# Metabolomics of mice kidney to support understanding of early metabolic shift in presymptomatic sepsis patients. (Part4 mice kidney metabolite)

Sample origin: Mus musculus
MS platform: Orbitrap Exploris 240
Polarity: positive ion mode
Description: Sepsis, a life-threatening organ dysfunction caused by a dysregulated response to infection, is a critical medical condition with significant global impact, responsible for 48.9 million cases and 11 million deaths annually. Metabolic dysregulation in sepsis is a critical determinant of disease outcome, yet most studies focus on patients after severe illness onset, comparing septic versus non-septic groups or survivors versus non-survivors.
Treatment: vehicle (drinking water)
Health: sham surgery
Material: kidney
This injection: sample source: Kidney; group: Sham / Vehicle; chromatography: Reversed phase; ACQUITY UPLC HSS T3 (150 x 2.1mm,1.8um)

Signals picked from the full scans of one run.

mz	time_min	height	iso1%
227.164	8.15	2.1e6	13
209.154	8.15	1.6e6	14
249.146	8.15	9.0e5	-
177.127	8.15	4.2e5	-
135.117	8.15	3.8e5	-
253.141	8.15	3.6e5	-
153.127	8.15	3.4e5	-
200.237	8.15	2.8e5	-
256.227	8.16	2.5e6	15
221.117	8.16	1.2e6	-
135.080	8.16	1.2e6	-
278.209	8.16	1.1e6	-
290.269	8.16	1.1e6	-
277.180	8.16	9.2e5	-
310.235	8.16	8.1e5	-
149.096	8.16	5.7e5	-
201.127	8.16	5.3e5	-
294.206	8.16	3.5e5	-
149.060	8.16	2.6e5	-
219.174	8.16	2.5e5	-
172.170	8.17	2.8e6	9
387.193	8.18	3.6e5	-
347.125	8.21	1.4e6	20
311.128	8.21	6.1e5	-
223.075	8.21	3.1e5	-
264.873	8.21	2.5e5	-
356.186	8.21	2.4e5	-
230.248	8.23	4.9e5	-
129.127	8.23	3.7e5	-
69.070	8.24	1.3e6	-
177.055	8.24	7.7e5	-
251.127	8.24	4.6e5	-
203.143	8.24	4.5e5	-
251.200	8.24	2.6e5	-
579.362	8.26	1.8e6	30
623.388	8.26	1.3e6	-
111.117	8.26	1.0e6	-
239.162	8.26	9.8e5	-
304.300	8.26	8.0e5	-
263.082	8.26	5.5e5	-
602.378	8.26	4.5e5	-
209.190	8.27	1.5e6	-
557.850	8.27	1.3e6	36
535.837	8.27	1.2e6	-
513.824	8.27	1.0e6	-
229.143	8.27	9.7e5	-
99.008	8.27	4.5e5	-
236.907	8.27	2.9e5	-
173.081	8.27	2.7e5	-
491.309	8.28	1.3e6	-
315.093	8.28	1.2e6	22
337.075	8.28	1.2e6	24
469.296	8.28	1.1e6	54
224.062	8.28	8.8e5	-
299.062	8.28	8.4e5	-
332.120	8.28	8.3e5	-
447.283	8.28	6.9e5	-
225.061	8.28	6.6e5	-
298.082	8.28	6.2e5	-
430.888	8.28	5.2e5	-
299.078	8.28	3.9e5	-
432.885	8.28	3.6e5	-
288.290	8.29	1.5e6	20
288.253	8.29	1.1e6	-
268.227	8.29	6.5e5	-
744.453	8.29	5.8e5	37
700.427	8.29	4.9e5	-
656.401	8.29	3.7e5	-
290.209	8.29	2.7e5	-
325.201	8.31	5.3e5	-
567.364	8.31	3.5e5	-
337.271	8.31	3.4e5	-
711.441	8.31	2.5e5	-
667.414	8.32	8.8e5	57
689.428	8.32	4.8e5	71
185.154	8.32	3.7e5	-
167.143	8.32	3.2e5	-
312.326	8.32	2.9e5	-
601.375	8.33	2.7e6	65
623.388	8.33	2.1e6	76
645.401	8.33	1.3e6	71
249.183	8.34	2.0e6	15
209.190	8.34	1.8e6	17
191.179	8.34	1.7e6	16
135.117	8.34	8.5e5	-
310.201	8.34	6.6e5	-
153.127	8.34	6.5e5	-
95.085	8.34	4.6e5	-
265.157	8.34	3.3e5	-
315.157	8.34	3.1e5	-
327.078	8.35	2.5e6	18
294.206	8.35	1.1e6	13
920.558	8.35	4.9e5	58
237.185	8.35	2.7e5	-
964.584	8.35	2.7e5	-
460.781	8.35	2.6e5	-
447.283	8.37	2.4e6	41
425.270	8.37	1.4e6	49
832.505	8.37	1.2e6	51
876.532	8.37	7.9e5	51
